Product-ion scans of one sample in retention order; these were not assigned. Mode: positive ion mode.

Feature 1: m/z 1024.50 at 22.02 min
{{1022.7195, 40}  {1022.1203, 49}  {1016.7541, 51}  {1016.4527, 45}  {1015.8764, 40}  {1012.1738, 53}  {1012.1042, 40}  {1011.5799, 71}  {1010.4738, 44}  {1010.1161, 47}  {1010.0489, 65}  {1009.5848, 64}  {1008.0709, 82}  {1006.0829, 100}  {1004.7407, 57}  {1004.0994, 73}  {1002.9372, 51}  {712.3337, 56}}

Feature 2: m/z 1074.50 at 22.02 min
{{1071.6871, 89}  {1069.0422, 100}  {1068.7560, 44}  {1068.6010, 56}  {1067.6465, 84}  {1067.0089, 44}  {1064.7611, 67}  {1064.4639, 44}  {1061.8805, 66}  {1061.4894, 44}  {1061.2777, 44}  {1056.3383, 67}  {1055.3156, 61}  {1054.8510, 66}  {1054.6447, 55}  {1052.6642, 55}  {1004.1351, 54}  {355.0843, 61}}

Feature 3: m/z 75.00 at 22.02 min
{{73.0676, 4}  {72.0823, 4}  {72.0456, 4}  {70.0661, 6}  {69.0455, 26}  {67.0540, 5}  {61.0308, 10}  {60.0453, 26}  {59.0502, 100}  {58.0281, 3}  {55.0547, 7}  {54.0419, 4}  {53.0395, 15}  {53.0031, 23}  {51.0231, 6}  {50.0155, 4}}

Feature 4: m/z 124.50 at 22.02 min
{{122.0961, 74}  {121.0893, 25}  {121.0299, 30}  {120.0815, 21}  {118.0873, 100}  {114.0924, 20}  {108.0795, 55}  {107.0740, 29}  {106.0660, 38}  {93.0564, 51}  {91.0538, 22}  {79.0533, 31}  {77.0383, 35}  {73.0649, 73}  {72.0809, 27}  {65.0383, 58}  {59.0489, 98}  {58.0643, 39}}

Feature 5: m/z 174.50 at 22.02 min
{{172.1040, 10}  {170.0977, 12}  {164.1398, 9}  {163.1270, 13}  {159.1570, 14}  {159.0871, 12}  {158.1550, 100}  {158.0973, 18}  {156.0836, 10}  {152.1422, 10}  {149.0234, 29}  {135.1019, 14}  {117.0598, 11}  {107.0818, 8}  {102.0920, 17}  {73.0653, 19}  {59.0497, 9}  {57.0697, 9}}

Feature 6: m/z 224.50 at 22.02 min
{{220.1819, 50}  {219.1728, 19}  {217.1066, 28}  {215.1548, 15}  {207.1704, 17}  {206.1673, 21}  {205.1606, 94}  {177.0544, 20}  {175.1485, 17}  {159.0661, 18}  {150.0269, 15}  {149.0228, 100}  {145.1013, 15}  {121.0285, 16}  {112.8949, 18}  {95.0856, 14}  {81.0707, 15}  {73.0643, 17}}

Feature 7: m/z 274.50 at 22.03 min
{{271.2851, 19}  {270.2811, 60}  {256.3053, 6}  {205.0874, 6}  {158.1551, 12}  {150.0280, 11}  {149.0247, 100}  {121.0291, 4}  {71.0862, 4}  {57.0705, 6}}

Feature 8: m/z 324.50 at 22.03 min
{{321.3080, 6}  {319.2961, 6}  {317.1138, 11}  {316.2653, 7}  {315.2534, 23}  {313.3652, 26}  {312.3643, 100}  {285.2139, 6}  {270.2816, 16}  {259.1908, 6}  {241.1808, 27}  {185.1171, 27}  {183.1020, 7}  {147.0808, 9}  {139.1134, 11}  {133.0901, 6}  {114.8945, 7}  {112.8974, 12}}

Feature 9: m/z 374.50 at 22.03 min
{{371.3229, 11}  {371.1036, 14}  {369.3507, 13}  {368.3908, 13}  {356.0709, 17}  {355.0716, 37}  {353.2963, 11}  {346.2213, 18}  {340.3601, 17}  {338.3434, 12}  {319.1930, 14}  {277.1453, 22}  {267.0009, 25}  {167.0341, 13}  {149.0237, 100}  {147.0696, 11}  {129.0556, 16}  {112.8967, 12}}

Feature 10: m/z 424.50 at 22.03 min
{{421.3408, 13}  {420.3293, 12}  {415.2781, 7}  {403.3058, 10}  {403.2363, 7}  {341.0221, 9}  {270.2837, 8}  {239.1498, 8}  {217.0347, 7}  {185.1183, 7}  {185.0818, 8}  {177.1118, 7}  {172.1416, 10}  {171.1378, 100}  {149.0230, 19}  {133.0859, 7}  {129.0188, 7}  {112.8951, 12}}

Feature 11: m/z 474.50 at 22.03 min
{{468.3962, 21}  {464.3630, 45}  {459.2991, 22}  {447.1195, 32}  {446.1260, 43}  {445.1205, 88}  {431.0900, 28}  {430.0885, 23}  {429.0921, 53}  {369.1300, 20}  {342.0211, 35}  {341.0212, 100}  {283.1800, 29}  {221.1165, 30}  {221.0896, 28}  {207.0336, 26}  {171.1399, 60}  {112.8977, 23}}

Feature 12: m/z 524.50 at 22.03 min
{{522.5954, 33}  {519.1464, 37}  {508.5836, 44}  {505.1087, 19}  {504.1103, 16}  {503.1072, 41}  {487.4526, 23}  {415.0393, 21}  {327.2047, 45}  {283.0524, 19}  {282.0544, 31}  {281.0540, 100}  {270.2831, 28}  {235.1700, 20}  {219.1779, 19}  {149.0586, 17}  {147.0685, 29}  {133.0885, 17}}

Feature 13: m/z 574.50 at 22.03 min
{{571.4559, 10}  {570.4642, 18}  {569.4431, 25}  {568.4589, 12}  {564.6147, 12}  {562.3771, 12}  {561.3849, 35}  {552.6389, 14}  {552.5145, 17}  {551.6336, 51}  {551.5040, 32}  {550.6293, 100}  {549.5052, 12}  {529.4617, 13}  {371.2307, 47}  {313.2760, 15}  {283.2668, 10}  {133.0878, 19}}

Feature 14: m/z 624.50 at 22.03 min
{{614.4781, 16}  {613.1778, 30}  {612.3665, 16}  {612.1748, 65}  {611.3641, 24}  {611.1849, 59}  {610.1880, 100}  {608.4644, 14}  {607.4738, 16}  {605.4014, 47}  {499.2385, 17}  {415.2532, 29}  {357.0697, 18}  {356.0692, 31}  {355.0707, 76}  {297.0858, 14}  {281.0500, 27}  {221.0847, 17}}

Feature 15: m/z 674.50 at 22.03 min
{{672.5287, 100}  {670.5474, 26}  {665.4504, 25}  {664.4561, 46}  {663.4557, 80}  {660.5477, 13}  {658.5154, 24}  {656.5328, 24}  {651.4240, 17}  {650.4437, 13}  {607.3910, 26}  {523.4761, 13}  {495.2646, 18}  {459.2839, 19}  {429.0925, 20}  {425.3277, 14}  {411.3125, 14}  {341.0165, 13}}

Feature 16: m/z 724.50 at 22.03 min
{{722.5196, 25}  {721.4938, 45}  {720.5591, 39}  {719.5194, 44}  {717.5496, 56}  {716.5519, 100}  {713.5843, 18}  {712.5906, 25}  {709.5056, 26}  {708.5039, 28}  {707.4985, 44}  {706.5134, 35}  {705.5051, 75}  {703.5310, 20}  {702.5310, 16}  {702.4186, 19}  {701.4097, 38}  {700.5786, 25}}

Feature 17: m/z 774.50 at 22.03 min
{{770.5553, 20}  {769.5281, 24}  {765.5560, 17}  {765.4910, 23}  {763.5701, 22}  {762.5971, 60}  {761.5612, 100}  {760.5892, 88}  {760.2123, 17}  {759.5771, 19}  {759.2284, 36}  {758.5594, 37}  {758.2322, 43}  {754.6457, 17}  {751.5463, 17}  {743.6104, 20}  {503.1119, 15}  {184.0756, 31}}

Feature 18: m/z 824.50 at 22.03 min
{{816.6731, 69}  {815.6347, 90}  {813.6373, 76}  {812.6257, 87}  {809.5024, 60}  {805.6143, 100}  {802.6267, 85}  {801.6077, 85}  {800.6078, 95}  {626.6328, 59}  {624.6324, 79}  {607.6992, 61}  {605.7002, 75}  {603.6939, 71}  {601.7094, 63}  {551.5016, 59}  {442.6993, 58}  {184.0739, 87}}

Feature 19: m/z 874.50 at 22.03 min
{{870.5768, 57}  {867.8155, 55}  {864.6365, 51}  {863.6384, 86}  {860.5912, 53}  {859.7008, 82}  {859.5622, 78}  {858.6269, 55}  {855.5651, 60}  {852.8551, 54}  {850.5681, 57}  {666.4878, 53}  {647.5510, 79}  {634.4241, 52}  {632.4200, 51}  {613.4883, 100}  {562.4907, 72}  {488.5486, 56}}

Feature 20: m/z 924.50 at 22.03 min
{{922.0120, 89}  {917.7714, 49}  {913.5256, 47}  {909.5306, 82}  {906.4771, 64}  {903.6791, 45}  {901.3394, 75}  {784.2845, 44}  {782.2917, 51}  {766.3115, 43}  {712.3402, 74}  {710.3484, 53}  {708.3527, 100}  {696.3680, 63}  {694.3740, 46}  {692.3887, 69}  {690.3873, 51}  {636.4251, 84}}

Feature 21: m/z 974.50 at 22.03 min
{{972.1328, 91}  {966.2472, 75}  {958.8700, 75}  {958.6862, 75}  {934.1438, 70}  {932.1505, 89}  {918.1724, 73}  {916.1821, 70}  {912.1699, 91}  {860.2213, 100}  {858.2248, 94}  {712.3514, 64}  {706.3704, 80}  {694.3968, 90}  {690.3819, 63}  {636.4192, 68}  {634.4427, 66}  {562.4931, 81}}

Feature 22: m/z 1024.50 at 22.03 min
{{1020.7507, 87}  {1019.7242, 35}  {1017.8517, 42}  {1016.8116, 42}  {1014.7184, 37}  {1013.5911, 42}  {1012.6965, 37}  {1012.0640, 73}  {1010.0739, 61}  {1008.0978, 51}  {1006.0679, 100}  {1004.1056, 51}  {1002.6722, 65}  {976.1215, 41}  {860.1796, 43}  {712.3593, 47}  {710.3477, 43}  {708.3642, 68}}

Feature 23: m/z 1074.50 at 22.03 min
{{1071.8431, 32}  {1070.6056, 34}  {1069.6794, 60}  {1068.6570, 57}  {1068.3933, 43}  {1068.2384, 69}  {1067.6489, 66}  {1066.6583, 51}  {1063.6577, 63}  {1062.2770, 77}  {1061.8796, 34}  {1059.6865, 40}  {1058.3812, 40}  {1057.2949, 100}  {1055.2960, 63}  {1053.6954, 91}  {712.3215, 35}  {336.6930, 29}}

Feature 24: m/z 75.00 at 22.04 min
{{73.0650, 6}  {72.0813, 5}  {72.0441, 5}  {70.0647, 11}  {69.0459, 26}  {65.0372, 7}  {61.0290, 16}  {60.0470, 17}  {59.0496, 100}  {58.0660, 3}  {58.0301, 4}  {56.0505, 4}  {55.0546, 5}  {53.0385, 16}  {53.0028, 18}  {52.0314, 3}  {51.0239, 5}}

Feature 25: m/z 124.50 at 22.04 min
{{122.0957, 54}  {121.0276, 30}  {120.0804, 23}  {118.0853, 42}  {108.0770, 40}  {107.0699, 32}  {106.0641, 26}  {93.0558, 37}  {92.0497, 17}  {91.0532, 33}  {80.0501, 17}  {79.0532, 28}  {77.0373, 39}  {73.0640, 54}  {72.0812, 20}  {65.0389, 49}  {59.0490, 100}  {58.0657, 23}}

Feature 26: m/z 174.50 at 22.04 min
{{172.1017, 12}  {170.0992, 16}  {163.1240, 11}  {161.0932, 11}  {159.1613, 11}  {158.1543, 100}  {158.0984, 18}  {156.0802, 11}  {152.1439, 10}  {149.0235, 25}  {135.1028, 14}  {135.0454, 8}  {117.0578, 8}  {107.0841, 9}  {102.0911, 15}  {93.0597, 12}  {73.0638, 19}  {57.0699, 9}}

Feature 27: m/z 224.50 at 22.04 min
{{220.1842, 36}  {219.1810, 30}  {217.1075, 27}  {207.1626, 18}  {206.1575, 15}  {205.1586, 74}  {177.0540, 20}  {173.0787, 16}  {167.0810, 13}  {159.0691, 22}  {158.0265, 12}  {150.0284, 15}  {149.0245, 100}  {145.1035, 13}  {121.0283, 16}  {112.8954, 14}  {73.0651, 13}  {59.0504, 16}}

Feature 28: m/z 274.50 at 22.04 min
{{271.2847, 19}  {270.2805, 60}  {256.3007, 5}  {205.0862, 6}  {158.1552, 13}  {150.0279, 14}  {149.0243, 100}  {121.0290, 4}  {71.0858, 4}  {57.0706, 6}}

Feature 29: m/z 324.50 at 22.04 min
{{319.2832, 6}  {317.1140, 7}  {316.2659, 6}  {315.2499, 19}  {313.3646, 26}  {312.3627, 100}  {307.2431, 7}  {304.2971, 7}  {301.1424, 10}  {270.2791, 20}  {241.1803, 22}  {185.1174, 29}  {147.0791, 6}  {139.1112, 12}  {133.0993, 6}  {121.1009, 10}  {114.8942, 7}  {112.8956, 12}}

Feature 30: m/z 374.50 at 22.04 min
{{371.3173, 17}  {368.3950, 11}  {363.3046, 13}  {355.0730, 30}  {346.2177, 22}  {341.0967, 13}  {340.3548, 19}  {338.3419, 15}  {335.2933, 12}  {333.2888, 15}  {318.1878, 11}  {304.1691, 12}  {277.1422, 21}  {267.0014, 10}  {167.0340, 22}  {149.0232, 100}  {129.0533, 21}  {112.8943, 15}}

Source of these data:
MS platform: TripleTOF 5600+
Sample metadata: method: SWATH positive mode; run type: blank
Study: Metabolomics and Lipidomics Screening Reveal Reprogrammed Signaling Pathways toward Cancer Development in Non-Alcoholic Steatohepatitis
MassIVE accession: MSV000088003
